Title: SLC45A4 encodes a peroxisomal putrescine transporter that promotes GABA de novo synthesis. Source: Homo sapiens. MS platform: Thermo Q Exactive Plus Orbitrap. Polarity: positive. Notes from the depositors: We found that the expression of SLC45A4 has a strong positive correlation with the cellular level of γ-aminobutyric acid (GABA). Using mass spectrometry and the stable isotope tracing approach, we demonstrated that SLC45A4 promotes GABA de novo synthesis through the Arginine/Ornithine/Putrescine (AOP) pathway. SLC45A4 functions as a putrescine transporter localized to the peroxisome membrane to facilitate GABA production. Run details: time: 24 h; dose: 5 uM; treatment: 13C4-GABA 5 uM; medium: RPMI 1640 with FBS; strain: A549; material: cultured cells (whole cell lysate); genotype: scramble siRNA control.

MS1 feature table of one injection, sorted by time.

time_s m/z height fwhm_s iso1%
414 275.048 1.4e5 14 -
414 247.140 1.0e5 7 -
414 211.017 9.7e4 9 -
414 175.180 8.0e4 18 -
414 257.099 7.9e4 18 -
414 259.070 6.6e4 14 -
414 283.049 5.1e4 15 -
414 215.110 5.0e4 4 -
414 237.088 4.6e4 15 -
414 249.075 4.4e4 5 -
414 289.125 3.8e4 2 -
414 160.180 5.8e4 16 -
414 198.951 4.4e4 3 -
414 117.066 4.1e4 2 -
414 364.056 3.9e4 3 -
414 270.042 3.8e4 2 -
414 315.101 1.8e5 15 26
414 397.104 1.1e5 13 -
414 252.044 4.9e4 8 -
414 349.149 3.9e4 2 -
414 330.072 3.7e4 6 -
415 104.107 1.0e5 23 -
415 453.073 3.6e4 6 -
415 419.274 1.2e5 9 -
415 290.102 9.2e4 12 -
415 282.053 6.2e4 15 -
415 371.197 5.2e4 10 -
415 84.081 4.4e4 20 -
415 268.120 4.0e4 5 -
415 431.152 3.8e4 3 -
415 240.131 3.4e4 3 -
415 130.123 1.2e5 15 -
415 101.116 7.8e4 20 -
415 437.223 7.0e4 11 -
415 95.049 5.5e4 4 -
415 241.077 3.7e4 3 -
416 234.071 1.6e5 16 -
416 95.107 8.4e4 10 -
416 167.657 7.2e4 10 -
416 309.096 5.7e4 10 -
416 456.294 5.5e4 11 -
416 322.196 4.8e4 10 -
416 225.109 3.8e4 8 -
416 139.135 3.7e4 7 -
416 112.087 3.4e4 3 -
416 242.073 3.3e4 4 -
416 218.094 1.7e5 17 -
416 392.347 3.6e4 3 -
416 245.166 3.5e4 5 -
416 115.131 8.2e4 11 -
416 177.067 6.9e4 14 -
416 224.018 4.5e4 14 -
416 255.047 4.3e4 6 -
416 253.066 3.6e4 6 -
417 126.022 1.0e5 19 -
417 409.192 5.3e4 12 -
417 159.659 4.1e4 3 -
417 455.291 2.1e5 12 -
417 175.119 1.8e5 18 -
417 134.117 1.2e5 19 -
417 112.112 1.1e5 23 -
417 278.957 3.4e4 30 -
417 193.045 1.0e5 14 -
417 220.091 3.2e4 5 -
417 183.032 3.2e4 2 -
418 333.197 3.9e4 7 -
418 141.138 3.3e4 7 -
418 131.082 3.2e4 5 -
418 150.104 4.4e4 12 -
418 118.061 8.0e4 7 -
418 100.087 7.0e4 39 -
418 145.133 3.6e4 51 -
419 235.012 4.7e4 18 -
419 360.323 3.2e4 2 -
419 116.071 1.4e5 49 -
419 158.972 5.8e4 20 -
419 157.133 4.2e4 57 -
419 392.347 3.3e4 6 -
419 255.047 3.2e4 3 -
419 332.182 3.5e4 3 -
419 252.188 3.1e4 3 -
420 235.113 3.9e4 5 -
420 255.019 3.7e4 8 -
420 182.009 3.2e4 3 -
420 140.107 3.1e4 4 -
420 168.656 2.8e5 16 -
420 101.071 1.0e5 19 -
420 183.011 4.0e4 12 -
421 176.152 1.6e5 16 19
421 206.991 1.4e5 22 -
421 175.001 1.2e5 18 -
421 335.094 5.8e4 9 -
421 178.637 4.8e4 16 -
421 97.992 4.3e4 13 -
421 203.622 9.6e4 12 -
421 163.968 5.8e4 19 -
421 229.962 3.3e4 3 -
421 155.643 1.3e5 15 -
421 216.629 8.8e4 18 -
421 177.105 7.1e4 8 -
421 217.110 5.3e4 6 -
422 194.627 7.1e4 14 -
422 125.025 4.7e4 17 -
422 336.310 4.5e4 83 -
422 327.850 3.8e4 4 -
422 215.223 3.6e4 6 -
422 143.118 3.2e4 3 -
422 162.642 1.0e5 11 -
422 202.994 6.2e4 16 -
422 193.116 5.0e4 9 -
422 139.988 4.7e4 17 -
422 245.042 3.5e4 12 -
422 234.613 1.4e5 12 -
422 90.111 7.2e4 21 -
422 286.942 5.4e4 29 -
422 204.123 4.2e4 16 -
422 208.075 3.3e4 14 -
423 176.996 5.5e4 16 -
423 219.017 4.7e4 17 -
423 260.044 1.2e5 17 -
423 186.043 1.0e5 21 -
423 197.132 4.6e4 9 -
423 127.123 3.3e4 13 -
423 287.220 3.1e4 3 -
424 142.035 1.5e5 20 -
424 92.071 9.6e4 47 -
424 182.026 8.6e4 19 -
424 227.069 7.1e4 16 -
424 391.087 4.5e4 11 -
424 184.971 3.3e4 10 -
424 198.989 1.7e5 15 -
424 197.121 5.0e4 12 -
424 139.018 5.0e4 19 -
424 106.087 1.9e5 49 -
424 202.056 1.1e5 11 -
424 183.061 9.1e4 13 -
424 157.974 8.5e4 16 -
424 379.993 3.7e4 6 -
424 404.992 3.6e4 5 -
425 204.995 2.5e5 23 -
425 166.054 2.1e5 22 -
425 158.996 1.8e5 17 -
425 199.039 1.3e5 18 -
425 185.046 7.5e4 14 -
425 204.016 7.3e4 18 -
425 339.017 5.0e4 9 -
425 163.641 4.2e4 10 -
425 185.021 2.5e5 18 -
425 554.905 2.2e5 4 22
425 206.077 1.9e5 26 -
425 571.931 1.9e5 4 -
425 218.033 1.5e5 14 -
425 214.987 1.2e5 7 -
425 338.967 9.8e4 12 -
425 158.165 8.9e4 31 -
425 537.877 8.3e4 4 -
425 357.038 7.0e4 16 -
425 420.970 5.8e4 21 -
425 168.102 4.9e4 520 -
425 323.040 4.6e4 11 -
425 322.989 4.1e4 11 -
425 282.013 4.0e4 9 -
425 552.909 3.9e4 4 -
425 569.936 3.8e4 3 -
425 196.619 2.6e5 12 -
425 373.016 8.8e4 12 -
425 489.067 3.5e4 10 -
426 297.990 1.2e5 9 -
426 208.990 9.9e4 20 -
426 154.005 7.6e4 15 -
426 407.064 5.0e4 14 -
426 455.019 4.4e4 20 -
426 439.041 4.3e4 16 -
426 112.979 3.7e4 10 -
426 332.039 3.3e4 8 -
426 281.029 3.1e4 5 -
426 143.995 9.2e4 18 -
426 87.092 7.5e4 58 -
426 226.072 5.1e4 15 -
426 73.085 5.0e4 28 -
426 196.154 1.4e5 144 -
426 177.007 5.6e4 11 -
426 147.080 4.0e4 45 -
426 300.004 3.2e4 4 -
427 173.128 3.4e4 46 -
427 238.201 1.3e5 150 -
427 232.169 3.8e4 57 -
428 240.180 8.9e4 142 -
428 150.106 4.1e4 6 -
428 141.066 3.7e4 46 -
429 166.107 3.6e4 53 -
431 388.211 2.1e5 75 -
432 285.188 3.3e4 38 -
432 140.107 3.2e4 43 -
433 144.102 4.2e4 28 -
434 118.065 4.0e4 91 -
434 266.174 3.3e4 42 -
434 416.373 7.1e4 54 -
434 102.055 6.6e4 30 -
434 262.165 4.2e4 42 -
435 136.091 2.2e5 10 -
435 167.106 3.7e4 48 -
435 135.085 5.3e4 9 -
435 280.175 4.0e4 44 -
435 432.387 3.7e4 28 -
436 343.153 2.0e5 510 -
436 294.154 1.6e5 339 -
436 200.201 1.0e5 104 -
436 89.071 1.0e5 52 -
436 361.183 8.5e4 89 -
436 284.185 1.7e5 96 -
436 149.060 1.7e5 99 -
436 431.384 1.4e5 36 -
436 184.889 7.6e4 17 -
436 96.045 5.9e4 711 -
436 164.029 5.3e4 22 -
437 74.061 7.6e4 54 -
437 189.970 3.9e4 34 -
437 333.152 3.8e4 345 -
437 437.345 3.6e4 25 -
437 125.071 6.8e4 677 -
437 187.107 5.9e4 12 -
437 200.128 5.6e4 57 -
437 389.214 5.3e4 54 -
437 320.896 3.1e4 13 -
438 436.341 1.1e5 33 -
438 156.102 4.9e4 137 -
438 224.881 3.3e4 15 -
438 228.195 2.1e5 113 16
438 273.253 5.2e4 36 -
438 184.133 3.1e4 50 -
439 244.190 9.2e4 50 -
439 172.097 5.9e4 776 -
439 338.341 4.5e4 55 -
439 252.144 3.5e4 41 -
439 329.243 3.4e4 43 -
439 322.185 1.6e5 102 -
439 198.185 4.3e4 50 -
439 117.066 3.4e4 56 -
440 265.955 3.2e4 18 -
440 157.049 3.7e4 111 -
441 169.133 3.4e4 106 -
441 162.907 1.7e5 40 -
441 247.057 1.2e5 7 -
441 111.056 3.4e4 44 -
442 332.149 1.7e5 350 -
442 315.122 8.2e4 350 -
442 269.039 4.6e4 7 -
442 292.284 3.5e4 337 -
442 291.021 3.5e4 7 -
442 259.154 4.2e4 95 -
443 445.002 3.2e4 20 -
443 320.988 3.9e4 21 -
443 347.021 3.7e4 22 -
444 265.018 9.6e4 23 -
444 225.109 3.9e4 23 -
444 203.091 3.8e4 45 -
444 478.323 4.7e4 11 -
444 154.645 3.9e4 6 -
444 280.996 2.3e5 21 -
444 226.180 1.2e5 100 -
444 362.999 6.8e4 14 -
444 181.133 3.3e4 47 -
445 228.971 4.2e4 14 -
445 315.044 3.5e4 12 -
445 183.015 1.6e5 18 -
445 196.619 1.2e5 8 21
445 239.665 1.2e5 9 23
445 168.656 4.3e4 6 -
445 194.102 3.8e4 21 -
446 123.007 2.6e5 15 -
446 195.624 1.6e5 7 -
446 76.040 1.0e5 13 -
446 205.010 9.9e4 14 -
446 198.993 7.4e4 14 -
446 219.174 7.0e4 48 -
446 262.924 3.6e4 17 -
446 245.002 3.5e4 12 -
446 138.091 3.3e4 42 -
446 175.119 7.3e4 13 -
446 224.042 7.7e4 19 -
446 283.970 3.6e4 19 -
447 168.154 2.3e5 7 -
447 299.010 7.9e4 10 -
447 374.996 3.2e4 17 -
447 240.019 1.5e5 17 -
447 399.177 5.7e4 20 -
447 205.068 3.7e4 15 -
447 397.165 6.7e4 17 -
447 283.033 6.2e4 11 -
447 123.085 4.8e4 17 -
447 142.948 3.5e4 29 -
447 78.040 3.3e4 11 -
449 107.967 1.3e5 39 -
450 251.031 1.0e5 11 -
450 258.170 3.4e4 44 -
450 134.019 5.9e4 9 -
451 72.045 3.5e4 11 -
451 174.011 3.3e4 9 -
451 235.054 3.8e4 12 -
451 216.022 4.9e4 9 -
452 210.005 6.0e4 10 -
452 188.023 4.9e4 10 -
452 310.022 4.4e4 9 -
452 194.027 3.6e4 8 -
453 450.269 4.4e4 9 -
453 292.008 8.7e4 12 -
453 229.049 6.7e4 10 -
454 173.092 3.8e4 11 -
457 80.948 3.3e4 35 -
459 184.003 3.7e4 25 -
459 341.005 3.3e4 24 -
460 356.982 4.2e4 24 -
460 278.955 3.3e4 11 -
460 279.919 4.5e4 12 -
461 224.979 4.1e4 31 -
461 136.078 1.5e5 2 -
461 338.967 4.4e4 10 -
461 265.955 4.2e4 11 -
462 247.004 1.1e5 12 -
463 229.154 3.9e4 12 -
465 88.070 2.8e5 2 -
465 280.068 8.1e4 8 -
465 220.047 4.2e4 6 -
465 283.043 3.9e4 8 -
465 356.054 8.8e4 8 -
465 340.077 4.2e4 7 -
466 258.074 1.1e5 29 -
466 191.040 9.9e4 15 -
466 273.045 4.5e4 27 -
466 89.076 1.7e5 2 -
466 195.624 6.8e4 15 -
466 152.128 3.2e4 4 -
466 182.009 3.2e4 51 -
467 388.341 5.0e4 91 -
467 240.144 3.3e4 41 -
467 274.051 2.5e5 31 11
467 134.066 2.0e5 3 -
467 478.323 1.1e5 20 -
467 406.131 9.9e4 11 -
467 155.154 3.5e4 39 -
467 175.119 6.3e4 22 -
467 114.055 3.5e4 9 -
467 238.166 3.1e4 43 -
468 536.183 4.1e4 14 -
468 293.195 4.0e4 84 -
468 251.063 3.7e4 23 -
468 360.099 3.1e4 8 -
468 168.656 4.6e4 12 -
468 306.263 3.9e4 43 -
468 467.049 3.3e4 3 -
468 132.089 3.1e4 44 -
468 174.103 4.1e4 18 -
468 352.305 3.8e4 41 -
468 296.243 3.5e4 45 -
469 101.071 1.5e5 19 -
469 373.141 2.0e5 13 -
469 199.069 8.0e4 17 -
469 545.209 6.2e4 5 -
469 365.104 4.8e4 20 -
469 151.048 4.5e4 12 -
469 711.258 4.0e4 8 -
469 197.059 2.0e5 18 -
469 367.124 2.0e5 18 -
469 350.153 1.3e5 11 -
469 464.307 5.9e4 19 -
469 716.269 5.2e4 8 -
469 449.127 5.0e4 19 -
469 544.706 4.3e4 8 -
469 457.670 3.9e4 3 -
469 473.066 3.7e4 6 -
469 91.054 3.5e4 20 -
469 205.129 3.2e4 12 -
469 448.205 3.1e4 8 -
470 214.039 1.4e5 18 -
470 155.100 9.5e4 5 -
470 154.041 6.1e4 4 -
470 533.208 4.3e4 4 -
470 317.093 4.2e4 11 -
470 522.719 3.9e4 7 -
470 157.109 3.2e4 11 -
470 542.201 2.0e5 10 -
470 185.032 1.8e5 13 -
470 344.136 1.3e5 14 -
470 105.068 1.1e5 9 -
470 106.075 8.1e4 10 -
470 274.101 7.7e4 20 -
470 548.218 7.3e4 9 -
470 211.148 7.3e4 16 -
470 534.215 6.6e4 8 -
470 368.263 4.2e4 10 -
470 513.193 4.1e4 10 -
470 154.645 4.1e4 4 -
470 148.073 4.0e4 11 -
470 538.688 3.9e4 9 -
470 530.200 3.7e4 7 -
470 344.227 3.6e4 24 -
470 215.157 3.5e4 103 -
470 710.251 3.5e4 8 -
470 278.131 3.4e4 100 -
